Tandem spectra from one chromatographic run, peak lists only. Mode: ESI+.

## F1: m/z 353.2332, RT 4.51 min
(81.0715 12%); (95.0881 12%); (123.0376 16%); (157.0883 9%); (171.1001 9%); (185.1427 9%); (191.1025 8%); (193.0857 10%); (277.1868 8%); (281.1960 9%); (285.1514 9%); (309.2113 9%); (333.2021 8%); (333.2467 11%); (336.2355 9%); (337.2532 11%); (351.2151 99%); (353.2343 100%)

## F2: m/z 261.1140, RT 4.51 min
(102.0179 9%); (107.0837 9%); (113.0204 8%); (117.0449 11%); (131.0488 10%); (149.0504 2%); (155.0667 8%); (169.1060 8%); (177.1225 10%); (183.1627 7%); (186.1594 11%); (213.1723 7%); (217.1893 12%); (219.0293 14%); (227.1639 8%); (243.1217 8%); (245.0959 9%); (261.1108 100%)

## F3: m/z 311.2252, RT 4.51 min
(99.0788 29%); (107.0845 26%); (109.0679 24%); (143.0784 21%); (165.0960 28%); (167.1110 30%); (170.1119 22%); (211.1661 25%); (270.1299 27%); (275.2029 32%); (291.2066 23%); (293.2194 88%); (294.2225 21%); (295.2310 48%); (309.1446 21%); (309.1746 33%); (309.2051 32%); (311.2257 100%)

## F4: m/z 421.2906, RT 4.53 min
(109.1075 5%); (153.1008 5%); (179.1082 5%); (197.1530 5%); (202.1564 5%); (205.1044 7%); (265.0764 5%); (266.2585 5%); (271.1306 5%); (280.1885 5%); (295.1439 5%); (305.1628 5%); (403.2144 7%); (403.2949 14%); (404.1338 5%); (419.1965 12%); (419.2455 27%); (421.2903 100%)

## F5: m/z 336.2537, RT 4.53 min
(93.0688 43%); (131.0708 49%); (167.0986 39%); (171.1134 46%); (175.1297 36%); (193.0618 32%); (206.1248 32%); (239.0763 35%); (262.1952 33%); (273.1799 53%); (283.1703 46%); (290.2051 100%); (291.1960 38%); (292.2106 35%); (301.2310 43%); (319.1894 46%); (319.2126 46%); (334.2518 35%)

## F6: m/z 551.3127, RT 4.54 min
(125.1029 40%); (135.0884 23%); (155.1196 25%); (161.1022 24%); (191.1140 24%); (193.1276 37%); (209.1285 31%); (214.1324 25%); (237.1307 27%); (249.1540 25%); (249.1939 26%); (251.1315 37%); (265.1282 23%); (277.1629 26%); (393.2327 27%); (395.2202 23%); (435.2539 25%); (549.3231 100%)

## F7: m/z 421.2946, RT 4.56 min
(109.0974 5%); (151.1149 5%); (159.1122 8%); (165.1152 4%); (171.1001 5%); (177.0926 5%); (203.1818 4%); (221.0913 5%); (280.2268 5%); (309.1531 4%); (328.1733 4%); (358.2376 6%); (384.2192 6%); (402.2340 7%); (403.2878 17%); (418.7726 5%); (419.2852 19%); (421.2911 100%)

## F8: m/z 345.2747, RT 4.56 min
(93.0675 16%); (95.0493 14%); (126.9828 17%); (146.0981 20%); (153.0949 15%); (163.0746 36%); (179.0877 20%); (199.1167 15%); (226.2170 100%); (246.1045 19%); (259.0767 12%); (259.1409 16%); (271.1693 14%); (309.2479 16%); (325.1985 14%); (326.2023 12%); (333.1957 12%); (343.1819 19%)

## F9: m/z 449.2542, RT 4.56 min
(107.0783 18%); (121.1024 16%); (167.0402 14%); (191.1024 22%); (209.1130 14%); (227.1326 17%); (229.0732 17%); (249.2254 20%); (278.1707 14%); (293.1746 14%); (389.2283 18%); (399.1986 14%); (413.2542 14%); (433.2714 32%); (434.2715 21%); (447.2390 45%); (447.2718 49%); (449.2488 100%)

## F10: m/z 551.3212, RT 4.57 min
(184.0709 17%); (225.0997 14%); (249.1445 14%); (267.1552 12%); (273.1752 12%); (291.1665 12%); (299.1355 11%); (305.1762 20%); (307.1593 12%); (335.1811 14%); (336.1877 24%); (349.1989 22%); (548.2764 20%); (548.3152 12%); (548.3685 14%); (549.3033 94%); (549.3726 66%); (551.3171 100%)

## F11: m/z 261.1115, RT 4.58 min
(96.0881 76%); (146.0900 15%); (163.1427 99%); (171.1042 94%); (193.0787 79%); (217.1425 64%); (227.1534 65%); (245.1168 82%); (259.1442 100%)

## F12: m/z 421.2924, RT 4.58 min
(107.0839 10%); (125.0980 10%); (153.0933 10%); (166.0886 9%); (177.0828 18%); (182.0514 10%); (207.1038 10%); (235.1505 10%); (240.2331 88%); (246.1452 10%); (318.2255 9%); (325.2234 11%); (383.1327 10%); (403.2777 15%); (404.7629 9%); (419.2379 40%); (419.2779 39%); (421.2936 100%)

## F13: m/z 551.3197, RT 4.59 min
(97.0648 16%); (99.0446 17%); (161.1309 16%); (171.1221 20%); (179.0354 16%); (193.1141 37%); (225.1013 16%); (229.9270 17%); (249.1497 24%); (266.2479 16%); (291.1601 16%); (311.0887 21%); (323.1473 22%); (363.1802 19%); (476.2627 16%); (549.3060 64%); (549.3761 61%); (551.3203 100%)

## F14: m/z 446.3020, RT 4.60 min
(107.0837 7%); (111.0800 5%); (125.1002 7%); (149.0576 8%); (157.1032 6%); (193.0872 7%); (240.2333 8%); (255.1033 6%); (258.0480 7%); (259.1521 5%); (293.1616 5%); (299.1188 6%); (378.2329 8%); (400.2929 25%); (401.3023 5%); (428.2812 7%); (430.2669 5%); (446.2974 100%)

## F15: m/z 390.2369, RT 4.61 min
(129.0530 7%); (143.0669 10%); (143.1102 17%); (149.0924 9%); (149.1338 6%); (162.1243 8%); (165.0959 12%); (167.1093 6%); (179.0789 7%); (193.1580 6%); (223.0566 6%); (255.1685 9%); (301.1683 7%); (344.2351 11%); (353.2279 10%); (367.1669 7%); (371.2268 15%); (390.2370 100%)

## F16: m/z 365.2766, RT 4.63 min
(126.0555 7%); (135.0773 5%); (165.1602 5%); (173.0956 5%); (197.1568 6%); (199.1010 6%); (231.0597 8%); (240.2227 9%); (243.1413 5%); (245.2000 6%); (262.2083 16%); (263.0835 5%); (304.2279 7%); (307.2708 21%); (312.2451 5%); (315.2355 6%); (363.2508 6%); (365.2744 100%)

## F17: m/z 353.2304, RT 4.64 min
(127.1137 21%); (135.1151 35%); (151.0753 18%); (151.0989 21%); (156.0789 25%); (159.1245 22%); (164.1051 18%); (167.1089 23%); (184.0752 23%); (189.1300 21%); (195.1435 27%); (197.0810 18%); (203.1296 21%); (227.1210 20%); (246.1556 21%); (323.0583 19%); (351.2134 78%); (353.2291 100%)

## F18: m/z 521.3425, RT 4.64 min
(97.0665 7%); (109.0944 10%); (125.0989 6%); (167.1110 8%); (217.1455 7%); (233.0803 9%); (234.1193 7%); (277.2160 6%); (327.2061 7%); (328.7049 8%); (349.1913 7%); (383.3070 7%); (457.2815 9%); (503.3289 10%); (519.1581 7%); (519.2518 10%); (519.3284 54%); (521.3466 100%)

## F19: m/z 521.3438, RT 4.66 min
(167.0663 7%); (205.1156 9%); (233.0797 10%); (243.1587 8%); (245.1310 8%); (253.1467 8%); (254.0377 7%); (263.1487 7%); (303.0819 10%); (311.1765 9%); (333.1657 8%); (333.2066 7%); (335.1841 10%); (335.2185 10%); (501.3097 9%); (503.3245 8%); (519.3283 54%); (521.3434 100%)

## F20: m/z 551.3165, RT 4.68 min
(122.0592 13%); (156.1098 13%); (179.1472 14%); (191.0685 12%); (225.1104 12%); (228.1747 13%); (233.1155 12%); (261.1052 13%); (263.1638 14%); (265.1082 14%); (277.1814 14%); (335.1780 34%); (493.2711 12%); (501.3046 12%); (548.2883 15%); (549.3140 56%); (549.3611 44%); (551.3240 100%)

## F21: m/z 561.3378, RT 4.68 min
(99.0433 19%); (108.0940 16%); (133.1088 22%); (135.1151 17%); (149.0646 18%); (156.0699 22%); (173.1300 21%); (182.0584 17%); (217.1500 22%); (268.1601 23%); (363.1973 21%); (371.1442 24%); (445.2495 33%); (533.3273 18%); (546.3143 16%); (558.3115 22%); (559.3221 26%); (561.3458 100%)

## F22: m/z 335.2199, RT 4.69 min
(93.0691 2%); (97.0631 1%); (127.0715 2%); (133.1030 2%); (135.1165 2%); (154.0713 2%); (167.0687 2%); (167.1020 1%); (173.1290 2%); (191.1023 1%); (207.0940 2%); (222.1258 2%); (233.1573 1%); (290.1699 1%); (318.2142 3%); (319.2858 1%); (333.2086 4%); (335.2173 100%)

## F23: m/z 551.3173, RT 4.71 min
(99.0068 16%); (113.0662 14%); (151.1165 19%); (205.0881 14%); (207.0997 17%); (219.1414 16%); (226.1046 16%); (227.1759 15%); (245.1112 18%); (248.1430 26%); (310.1652 21%); (349.1516 19%); (351.2237 28%); (457.3079 15%); (548.3608 18%); (549.3138 63%); (549.3685 75%); (551.3212 100%)

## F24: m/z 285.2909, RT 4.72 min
(93.0636 4%); (109.1039 3%); (123.0785 3%); (140.1127 3%); (151.0610 3%); (167.1120 3%); (190.0965 3%); (201.1236 3%); (210.9748 3%); (211.1001 3%); (221.1962 3%); (238.2220 3%); (240.2386 100%); (241.2380 22%); (251.2012 4%); (259.1286 3%); (268.2184 3%); (269.1743 3%)

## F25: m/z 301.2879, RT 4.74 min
(97.1078 3%); (129.1327 3%); (132.0559 3%); (137.1071 4%); (166.1381 3%); (170.1226 3%); (175.0966 4%); (180.1119 3%); (193.1296 4%); (195.1417 3%); (219.2174 3%); (240.1722 11%); (240.2377 85%); (241.1814 4%); (241.2400 25%); (247.1482 3%); (254.1647 2%); (301.2914 100%)

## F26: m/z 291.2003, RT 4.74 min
(93.0768 3%); (111.1097 2%); (121.1078 4%); (135.0660 2%); (156.0878 3%); (163.0817 2%); (181.1605 3%); (182.1268 4%); (210.1616 2%); (224.2313 3%); (228.2260 2%); (245.1937 4%); (246.1457 3%); (255.1763 5%); (272.2463 3%); (273.1826 100%); (274.1948 16%); (275.1707 3%)

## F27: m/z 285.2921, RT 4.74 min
(91.0515 3%); (107.0579 3%); (111.0726 3%); (123.1180 7%); (127.0724 3%); (155.1086 3%); (166.0719 3%); (184.1693 3%); (193.1259 4%); (226.1505 3%); (240.2383 43%); (241.2355 5%); (251.1284 3%); (253.0901 4%); (254.1758 3%); (266.2230 3%); (275.1221 3%); (285.2938 100%)

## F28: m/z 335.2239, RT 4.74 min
(105.0746 4%); (176.0761 3%); (185.0809 4%); (206.1003 4%); (209.1637 4%); (213.0912 4%); (220.1360 3%); (235.1155 4%); (236.1308 5%); (246.2044 4%); (255.1161 4%); (257.1944 4%); (291.2034 10%); (318.2249 4%); (319.2191 4%); (333.1760 5%); (333.2082 10%); (335.2258 100%)

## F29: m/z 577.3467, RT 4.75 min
(143.1086 20%); (193.1212 19%); (221.1143 18%); (249.1442 14%); (265.1482 13%); (267.1201 22%); (267.1661 21%); (337.1073 21%); (359.2454 13%); (438.2292 14%); (521.3221 13%); (525.3557 16%); (559.3522 18%); (561.3394 25%); (574.3100 14%); (575.2648 22%); (575.3198 79%); (577.3426 100%)

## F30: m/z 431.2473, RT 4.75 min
(99.0433 100%); (156.0733 55%); (159.1253 45%); (160.0636 44%); (165.0892 44%); (242.1887 45%); (245.1505 44%); (253.1124 42%); (303.2444 48%); (315.1482 53%); (316.1832 60%); (352.2532 43%); (395.2826 75%); (396.2825 42%); (411.2238 51%); (413.2564 62%); (415.2449 96%); (429.2279 71%)

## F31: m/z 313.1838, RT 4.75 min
(105.0345 10%); (109.0982 5%); (124.0847 5%); (149.0612 4%); (149.1429 8%); (189.1075 4%); (221.1150 5%); (227.0913 4%); (242.1005 4%); (243.1336 4%); (250.1847 4%); (251.1385 5%); (276.1295 5%); (277.2183 11%); (284.1114 4%); (295.2269 5%); (311.2187 12%); (313.1811 100%)

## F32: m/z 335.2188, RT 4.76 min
(95.0894 4%); (131.0738 3%); (173.1045 4%); (183.1008 4%); (189.1239 3%); (190.0960 4%); (194.1506 3%); (199.1507 4%); (201.0435 4%); (207.1129 3%); (242.2590 3%); (278.1068 4%); (279.2350 4%); (295.0298 3%); (295.1317 22%); (316.2033 4%); (333.1990 10%); (335.2170 100%)

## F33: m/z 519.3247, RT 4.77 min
(109.0664 6%); (140.1545 6%); (179.1080 8%); (187.1661 7%); (221.1223 5%); (305.1277 5%); (320.9151 6%); (332.1581 5%); (342.2961 6%); (360.3143 7%); (465.3376 7%); (483.3034 6%); (499.3063 5%); (501.3239 8%); (503.3196 7%); (517.2692 12%); (517.3151 24%); (519.3304 100%)

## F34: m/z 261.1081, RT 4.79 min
(148.0779 22%); (187.1000 11%); (201.1791 17%); (215.1284 10%); (242.2650 27%); (261.1072 100%)

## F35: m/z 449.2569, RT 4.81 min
(93.0672 11%); (139.0468 13%); (139.1080 13%); (163.0672 13%); (165.0895 11%); (175.0728 13%); (187.0898 11%); (190.0944 12%); (223.1506 13%); (231.1105 18%); (233.1111 23%); (290.0914 13%); (432.2490 12%); (433.2497 14%); (447.2347 24%); (447.2608 16%); (447.3035 18%); (449.2614 100%)

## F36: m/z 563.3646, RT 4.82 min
(147.1050 6%); (165.0849 6%); (175.1048 7%); (183.0969 17%); (205.0872 7%); (239.0861 8%); (261.1878 8%); (333.1635 6%); (363.2296 7%); (377.2199 10%); (415.2411 8%); (447.2712 7%); (505.3311 7%); (527.3184 6%); (543.3370 6%); (560.3342 7%); (561.3344 55%); (563.3653 100%)

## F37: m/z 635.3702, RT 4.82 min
(117.0695 35%); (177.0887 37%); (191.0658 36%); (193.1654 38%); (236.1267 59%); (243.1709 47%); (272.2246 37%); (291.1610 38%); (303.2210 42%); (329.1708 38%); (335.1790 43%); (433.2610 38%); (493.3124 37%); (519.2852 63%); (521.2868 48%); (575.3478 46%); (632.3337 37%); (633.3471 100%)

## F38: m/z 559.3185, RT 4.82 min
(107.0838 39%); (111.0821 42%); (125.0985 65%); (156.1495 53%); (189.1151 45%); (209.1518 45%); (223.1305 49%); (245.1373 90%); (261.1115 46%); (279.1471 44%); (316.2910 63%); (495.3651 39%); (521.3463 55%); (541.3955 43%); (542.3198 51%); (557.2689 46%); (557.3123 59%); (559.3169 100%)

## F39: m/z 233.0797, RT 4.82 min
(94.0633 79%); (95.0807 17%); (135.0800 100%)

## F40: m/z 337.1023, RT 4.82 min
(113.0567 7%); (139.0786 7%); (149.0631 9%); (161.0034 6%); (177.1543 8%); (189.1222 5%); (198.1283 6%); (201.1260 5%); (206.1471 6%); (235.1314 6%); (239.1185 5%); (266.1455 7%); (297.2387 5%); (301.1862 6%); (307.1915 7%); (315.1620 8%); (335.1844 17%); (337.1014 100%)

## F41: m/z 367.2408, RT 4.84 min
(138.0635 9%); (163.0843 12%); (182.1123 11%); (187.1464 11%); (191.0223 8%); (206.1626 12%); (215.0279 8%); (249.1416 9%); (267.1113 12%); (305.1722 15%); (329.2338 11%); (347.3058 12%); (351.2297 10%); (351.2528 11%); (365.1345 42%); (365.1800 14%); (365.2376 10%); (367.2435 100%)

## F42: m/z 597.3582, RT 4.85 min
(109.0688 10%); (123.0427 11%); (130.0540 10%); (143.0989 10%); (207.1088 10%); (245.1346 13%); (271.1957 10%); (277.0138 11%); (280.2519 13%); (293.1656 12%); (299.1698 9%); (316.2809 31%); (338.2836 11%); (490.2072 10%); (577.2985 11%); (595.2457 12%); (595.3229 31%); (597.3493 100%)

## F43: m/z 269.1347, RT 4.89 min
(107.1015 64%); (121.0839 62%); (127.0556 58%); (133.1046 42%); (152.1620 100%); (159.0957 69%); (161.1455 88%); (209.2093 58%); (227.1295 90%); (229.1767 65%); (229.2203 55%); (233.1803 43%); (249.1308 54%); (251.1574 70%); (251.1924 64%); (253.2087 58%); (267.1488 84%)

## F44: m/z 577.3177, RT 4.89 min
(151.0355 26%); (227.1293 58%); (259.1761 34%); (261.1132 42%); (319.1822 26%); (335.2175 70%); (337.0956 35%); (351.1531 26%); (362.2080 34%); (365.2307 31%); (377.1960 26%); (387.1927 41%); (388.2160 26%); (415.2339 38%); (557.3021 59%); (558.3052 29%); (575.3058 100%); (575.3480 67%)

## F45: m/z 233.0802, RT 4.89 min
(169.0900 100%)

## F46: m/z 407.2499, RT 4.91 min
(95.0843 15%); (107.0833 21%); (109.0625 15%); (111.0450 21%); (121.0419 23%); (137.0956 21%); (156.0883 16%); (159.1088 14%); (163.1081 15%); (293.1877 15%); (311.2507 15%); (335.2235 26%); (371.2305 17%); (383.1493 15%); (389.2328 20%); (391.2681 15%); (405.2089 25%); (407.2507 100%)

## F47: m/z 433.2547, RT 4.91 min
(121.1036 45%); (135.1304 60%); (167.1165 46%); (184.1224 50%); (193.0749 44%); (196.0833 45%); (207.0692 55%); (208.0784 56%); (231.1277 45%); (259.1014 58%); (281.2260 52%); (333.1715 49%); (343.1558 52%); (375.2599 75%); (376.1727 48%); (413.2857 60%); (431.2175 86%); (431.2549 100%)

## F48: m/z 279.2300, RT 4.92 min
(113.0967 79%); (125.0578 77%); (127.1079 100%); (138.0325 76%); (139.1141 83%); (149.0176 69%); (163.1075 77%); (163.1484 64%); (173.1325 73%); (175.1554 97%); (179.0853 82%); (184.1059 81%); (215.1379 64%); (215.1811 67%); (217.1056 69%); (262.1463 91%); (262.1819 72%); (269.1115 90%)

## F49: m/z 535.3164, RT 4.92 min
(113.0574 26%); (177.0473 23%); (184.0678 40%); (205.1190 24%); (219.0879 22%); (239.1703 24%); (273.1821 29%); (283.1051 22%); (318.1780 24%); (319.1869 29%); (333.1424 30%); (393.2346 38%); (500.2587 27%); (515.3046 23%); (532.3398 31%); (533.2182 26%); (533.3235 100%); (533.3907 69%)

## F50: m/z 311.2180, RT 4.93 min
(95.0432 21%); (99.0499 21%); (111.1097 26%); (125.0954 23%); (169.0910 19%); (175.1249 20%); (191.1416 20%); (201.0763 20%); (224.0965 20%); (231.1434 20%); (244.0454 20%); (253.1460 49%); (275.2065 29%); (276.2067 21%); (291.1625 30%); (293.2229 68%); (309.1784 29%); (311.2180 100%)

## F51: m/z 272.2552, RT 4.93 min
(79.0418 4%); (93.0305 3%); (137.1046 3%); (183.1857 3%); (212.1981 3%); (224.2434 8%); (227.1255 10%); (227.2581 4%); (228.1347 3%); (236.1894 4%); (236.2434 5%); (237.1780 3%); (253.1455 4%); (254.2512 100%); (255.1378 4%); (255.1638 8%); (255.2100 6%); (255.2561 16%)

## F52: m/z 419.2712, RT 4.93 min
(111.0827 11%); (136.0926 11%); (153.0983 12%); (163.1081 12%); (167.0136 14%); (167.1040 15%); (181.0517 12%); (198.0898 11%); (225.1636 12%); (227.1270 23%); (245.1373 10%); (246.1500 13%); (259.0696 12%); (288.1979 12%); (417.2202 21%); (417.2523 12%); (417.2865 13%); (419.2747 100%)

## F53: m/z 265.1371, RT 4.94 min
(123.0875 50%); (177.1678 58%); (181.0293 45%); (191.1041 54%); (223.1109 38%); (223.1425 86%); (237.2439 52%); (249.1499 100%)

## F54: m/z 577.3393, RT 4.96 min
(126.0968 26%); (143.0925 31%); (217.1264 25%); (227.1292 29%); (231.1254 25%); (265.1404 23%); (270.9941 24%); (318.1780 27%); (349.2105 31%); (363.2141 26%); (373.2087 26%); (389.2015 24%); (417.2159 38%); (435.2345 24%); (574.3461 26%); (575.2706 60%); (575.3212 98%); (577.3370 100%)

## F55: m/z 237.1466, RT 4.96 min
(97.0644 96%); (117.0845 92%); (135.1137 91%); (139.0868 100%); (148.1210 55%); (161.0941 35%); (166.1395 58%); (195.0627 77%); (216.9128 26%); (217.0823 16%); (219.1778 69%); (221.1193 63%); (225.0817 81%)

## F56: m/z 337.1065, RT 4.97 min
(81.0724 12%); (97.1015 10%); (99.0757 10%); (109.0635 11%); (111.0770 10%); (125.0907 15%); (126.1006 10%); (155.1119 17%); (222.0108 13%); (223.1345 17%); (227.1617 18%); (271.1694 17%); (285.2179 11%); (287.1052 15%); (319.2041 16%); (319.2296 26%); (335.1849 22%); (335.2166 100%)

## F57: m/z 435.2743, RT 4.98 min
(93.0754 5%); (95.0547 5%); (96.0870 5%); (162.1275 5%); (166.0990 6%); (167.0985 6%); (187.1506 6%); (195.1811 5%); (245.1559 6%); (261.1519 5%); (293.2104 6%); (317.1748 5%); (372.2084 5%); (415.2518 6%); (417.2687 6%); (433.2242 6%); (433.2651 36%); (435.2764 100%)

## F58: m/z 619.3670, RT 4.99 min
(109.0671 20%); (121.1005 21%); (125.0950 18%); (167.0714 28%); (182.9717 17%); (189.1202 18%); (209.0823 26%); (246.9188 18%); (247.9321 17%); (251.1217 20%); (295.1915 17%); (335.2157 17%); (369.2259 17%); (381.1911 22%); (393.2382 18%); (602.3427 19%); (617.3536 53%); (619.3760 100%)

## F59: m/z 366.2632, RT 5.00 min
(95.0111 16%); (97.0655 18%); (110.0682 15%); (123.0385 19%); (157.0598 14%); (172.0990 17%); (181.0855 15%); (184.1411 19%); (197.1207 15%); (207.1328 19%); (237.1510 20%); (275.1615 20%); (315.2500 15%); (335.2179 19%); (348.2559 36%); (349.2057 16%); (349.2583 31%); (366.2680 100%)

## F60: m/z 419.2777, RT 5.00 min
(156.1128 9%); (161.0952 9%); (166.1274 9%); (173.1167 14%); (181.1240 9%); (189.1029 8%); (207.1019 14%); (233.0099 10%); (247.1381 9%); (249.1422 9%); (256.2108 10%); (263.1193 11%); (267.1948 10%); (339.0990 10%); (341.1996 9%); (417.2232 11%); (417.2644 20%); (419.2738 100%)

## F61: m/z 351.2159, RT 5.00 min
(91.0486 11%); (95.0860 8%); (161.1314 10%); (169.0870 8%); (181.0895 9%); (181.1238 7%); (189.1259 8%); (193.1227 10%); (195.1301 13%); (209.0757 9%); (227.1441 8%); (233.1348 9%); (251.2324 8%); (253.1062 8%); (271.1684 9%); (333.2027 14%); (349.2035 23%); (351.2128 100%)

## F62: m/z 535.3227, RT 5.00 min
(168.0716 11%); (184.0710 21%); (193.1185 11%); (222.1118 15%); (233.0601 12%); (245.1400 18%); (251.1667 11%); (257.1629 13%); (265.1420 11%); (277.1778 13%); (328.1676 11%); (353.1027 12%); (379.2069 12%); (475.2589 12%); (532.2955 21%); (533.2663 32%); (533.3081 62%); (535.3240 100%)

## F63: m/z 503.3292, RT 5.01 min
(143.0997 13%); (193.0868 14%); (195.0774 13%); (209.1642 13%); (217.1652 17%); (225.1626 22%); (233.1184 13%); (251.1261 13%); (273.1783 22%); (279.1236 24%); (289.1383 25%); (347.2165 18%); (389.2467 20%); (405.2702 13%); (409.2737 14%); (501.2868 60%); (501.3197 39%); (503.3356 100%)

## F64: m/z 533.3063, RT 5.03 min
(125.0947 19%); (211.1284 18%); (233.1163 21%); (259.1969 18%); (265.1393 21%); (267.1588 18%); (271.1040 18%); (273.1763 23%); (277.1786 30%); (277.2096 18%); (335.1799 17%); (383.2878 17%); (411.2290 20%); (417.2330 33%); (471.2762 17%); (531.2922 28%); (531.3409 31%); (533.3010 100%)

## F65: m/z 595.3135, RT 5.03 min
(159.1099 18%); (160.1192 19%); (161.0556 23%); (183.0690 23%); (205.0867 21%); (209.0780 20%); (238.1916 23%); (249.1500 21%); (293.1397 18%); (337.1101 21%); (349.1969 36%); (369.2480 51%); (407.2035 21%); (435.2547 19%); (521.2817 28%); (557.3860 22%); (592.3232 36%); (593.3328 100%)

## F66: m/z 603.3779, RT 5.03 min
(93.0666 55%); (159.1160 44%); (171.1370 100%); (172.1384 80%); (175.1341 49%); (199.1037 43%); (291.2164 42%); (311.2289 46%); (351.2545 42%); (359.1543 44%); (389.2713 55%); (500.2406 48%); (537.3318 57%); (540.3174 48%); (600.3890 53%); (601.2708 47%); (601.3246 45%); (601.3763 93%)

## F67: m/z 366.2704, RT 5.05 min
(109.0613 4%); (110.0712 20%); (111.0754 5%); (156.0728 5%); (157.0798 5%); (169.1551 4%); (182.0785 4%); (201.1610 5%); (205.1428 4%); (210.1075 7%); (231.1061 4%); (238.1272 4%); (267.1606 4%); (292.1838 4%); (347.2456 4%); (348.2508 32%); (349.2541 7%); (366.2726 100%)

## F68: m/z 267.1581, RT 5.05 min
(110.0934 9%); (145.0991 6%); (161.1309 6%); (174.1320 4%); (200.8323 6%); (226.1818 5%); (227.1093 4%); (249.1517 11%); (267.1565 100%)

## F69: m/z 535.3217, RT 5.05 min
(111.0434 15%); (121.1032 14%); (127.1108 15%); (177.1298 21%); (181.0869 15%); (184.0729 24%); (251.1238 20%); (333.1683 14%); (377.2027 19%); (381.1879 19%); (391.1791 14%); (419.2350 16%); (421.2563 14%); (477.2917 23%); (533.2420 15%); (533.3059 62%); (533.3334 54%); (535.3233 100%)

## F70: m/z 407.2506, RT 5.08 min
(98.0572 8%); (121.0403 17%); (136.1220 7%); (147.1166 7%); (182.9624 8%); (207.0684 9%); (239.0451 10%); (239.1295 13%); (251.1271 9%); (251.2065 7%); (307.1567 8%); (320.1484 7%); (348.1924 7%); (373.2039 11%); (389.2455 16%); (405.2332 12%); (405.2628 17%); (407.2495 100%)

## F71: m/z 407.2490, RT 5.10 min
(93.0677 9%); (125.0598 10%); (147.0794 14%); (151.0734 10%); (159.1185 13%); (170.1113 11%); (190.0834 9%); (191.1074 21%); (201.0203 10%); (205.1291 12%); (230.1880 10%); (261.1463 9%); (265.1449 13%); (389.2412 30%); (390.3081 10%); (391.2113 15%); (405.2536 28%); (407.2446 100%)

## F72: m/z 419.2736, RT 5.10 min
(133.0668 15%); (177.0597 14%); (227.1634 29%); (259.1993 13%); (261.0385 13%); (277.0974 15%); (285.1929 16%); (317.1801 15%); (326.2042 14%); (338.7123 14%); (359.1726 15%); (359.2160 17%); (401.2602 13%); (405.2513 13%); (417.2064 17%); (417.2573 56%); (417.2894 24%); (419.2754 100%)

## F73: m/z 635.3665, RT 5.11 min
(145.0996 29%); (177.0694 33%); (192.9577 32%); (196.1237 35%); (201.1563 29%); (211.1008 34%); (225.0349 37%); (227.1447 29%); (249.1459 32%); (274.2710 55%); (291.1573 29%); (291.1938 35%); (310.2030 28%); (311.2126 34%); (349.1974 31%); (393.2244 31%); (419.2426 33%); (633.3289 100%)

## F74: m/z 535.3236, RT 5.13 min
(161.1310 15%); (175.1133 17%); (211.1428 17%); (279.1586 18%); (283.1194 14%); (319.1885 23%); (333.2042 18%); (335.1799 13%); (335.2152 17%); (419.2354 33%); (501.3257 18%); (515.3372 17%); (532.3623 15%); (533.2098 19%); (533.3107 99%); (533.3574 21%); (533.3884 15%); (535.3215 100%)

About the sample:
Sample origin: Homo sapiens
Acquired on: maXis
Preparation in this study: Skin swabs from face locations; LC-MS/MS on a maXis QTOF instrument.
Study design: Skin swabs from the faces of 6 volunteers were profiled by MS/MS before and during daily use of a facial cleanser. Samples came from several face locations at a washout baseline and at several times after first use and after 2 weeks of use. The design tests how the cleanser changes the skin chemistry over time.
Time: day 1, 8 hours after first use
Material: facial skin swab
Treatment: Colgate facial cleanser
Data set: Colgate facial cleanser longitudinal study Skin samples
